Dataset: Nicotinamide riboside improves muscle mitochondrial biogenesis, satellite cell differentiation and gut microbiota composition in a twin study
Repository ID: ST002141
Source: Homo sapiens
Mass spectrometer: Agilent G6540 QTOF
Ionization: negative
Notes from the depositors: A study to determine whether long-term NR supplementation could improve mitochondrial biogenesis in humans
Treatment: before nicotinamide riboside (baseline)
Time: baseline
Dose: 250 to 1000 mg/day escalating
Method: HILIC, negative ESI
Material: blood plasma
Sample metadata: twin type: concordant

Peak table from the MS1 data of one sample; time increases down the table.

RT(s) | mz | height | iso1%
518 | 635.002 | 7.9e2 | -
518 | 440.995 | 9.1e2 | -
518 | 247.000 | 8.0e2 | -
519 | 555.002 | 8.1e2 | -
519 | 702.999 | 8.0e2 | -
520 | 484.995 | 9.1e2 | -
520 | 226.993 | 8.4e2 | -
520 | 482.993 | 8.0e2 | -
520 | 396.990 | 8.0e2 | -
521 | 424.994 | 8.1e2 | -
521 | 408.993 | 1.1e3 | -
521 | 531.001 | 8.4e2 | -
521 | 473.001 | 8.3e2 | -
521 | 522.998 | 8.0e2 | -
522 | 356.994 | 9.5e2 | -
522 | 500.996 | 9.2e2 | -
522 | 505.000 | 8.5e2 | -
522 | 780.995 | 8.2e2 | -
524 | 314.988 | 9.6e2 | -
524 | 376.988 | 1.0e3 | -
524 | 645.004 | 8.1e2 | -
524 | 306.996 | 8.1e2 | -
525 | 418.997 | 1.0e3 | -
525 | 314.990 | 9.1e2 | -
525 | 518.997 | 9.0e2 | -
525 | 502.999 | 8.5e2 | -
525 | 342.989 | 7.9e2 | -
527 | 440.993 | 8.3e2 | -
528 | 1033.989 | 1.0e3 | -
529 | 403.004 | 8.6e2 | -
529 | 604.996 | 8.3e2 | -
529 | 392.991 | 8.1e2 | -
530 | 417.004 | 8.0e2 | -
530 | 490.995 | 8.5e2 | -
533 | 180.989 | 8.1e2 | -
533 | 564.998 | 8.0e2 | -
533 | 296.998 | 8.0e2 | -
535 | 501.001 | 1.1e3 | -
536 | 649.003 | 1.1e3 | -
537 | 406.993 | 9.5e2 | -
537 | 280.984 | 9.1e2 | -
537 | 390.999 | 8.9e2 | -
537 | 454.996 | 8.7e2 | -
537 | 300.994 | 8.0e2 | -
538 | 356.996 | 9.1e2 | -
538 | 256.986 | 8.5e2 | -
538 | 583.003 | 8.3e2 | -
538 | 400.992 | 8.8e2 | -
538 | 522.995 | 8.1e2 | -
539 | 553.000 | 8.6e2 | -
541 | 418.997 | 9.1e2 | -
541 | 516.996 | 9.2e2 | -
541 | 474.991 | 9.1e2 | -
541 | 448.991 | 8.5e2 | -
541 | 424.990 | 7.9e2 | -
542 | 384.999 | 8.8e2 | -
543 | 473.001 | 8.1e2 | -
543 | 563.002 | 9.6e2 | -
544 | 438.997 | 8.1e2 | -
544 | 604.999 | 9.7e2 | -
544 | 336.990 | 8.9e2 | -
544 | 522.999 | 8.5e2 | -
544 | 487.001 | 7.9e2 | -
545 | 340.999 | 8.8e2 | -
546 | 326.989 | 1.2e3 | -
546 | 276.993 | 1.1e3 | -
546 | 514.996 | 8.6e2 | -
546 | 499.005 | 8.4e2 | -
546 | 354.997 | 8.2e2 | -
546 | 244.986 | 1.0e3 | -
547 | 356.998 | 1.0e3 | -
547 | 470.996 | 9.8e2 | -
547 | 480.998 | 7.9e2 | -
548 | 350.990 | 1.0e3 | -
548 | 228.992 | 9.2e2 | -
548 | 482.992 | 8.9e2 | -
548 | 400.990 | 8.8e2 | -
548 | 600.996 | 8.6e2 | -
548 | 302.988 | 8.3e2 | -
548 | 490.996 | 8.1e2 | -
548 | 358.995 | 1.2e3 | -
548 | 682.994 | 8.5e2 | -
549 | 384.993 | 8.7e2 | -
549 | 546.997 | 8.7e2 | -
549 | 218.988 | 8.1e2 | -
549 | 444.993 | 8.1e2 | -
549 | 314.987 | 8.4e2 | -
549 | 474.998 | 8.3e2 | -
550 | 244.988 | 9.1e2 | -
551 | 450.996 | 8.9e2 | -
551 | 556.995 | 8.6e2 | -
551 | 423.000 | 8.1e2 | -
551 | 226.996 | 9.1e2 | -
551 | 484.996 | 8.7e2 | -
551 | 647.009 | 8.1e2 | -
552 | 516.998 | 8.7e2 | -
552 | 540.997 | 8.4e2 | -
552 | 436.989 | 8.7e2 | -
553 | 394.989 | 7.9e2 | -
554 | 186.104 | 9.1e2 | -
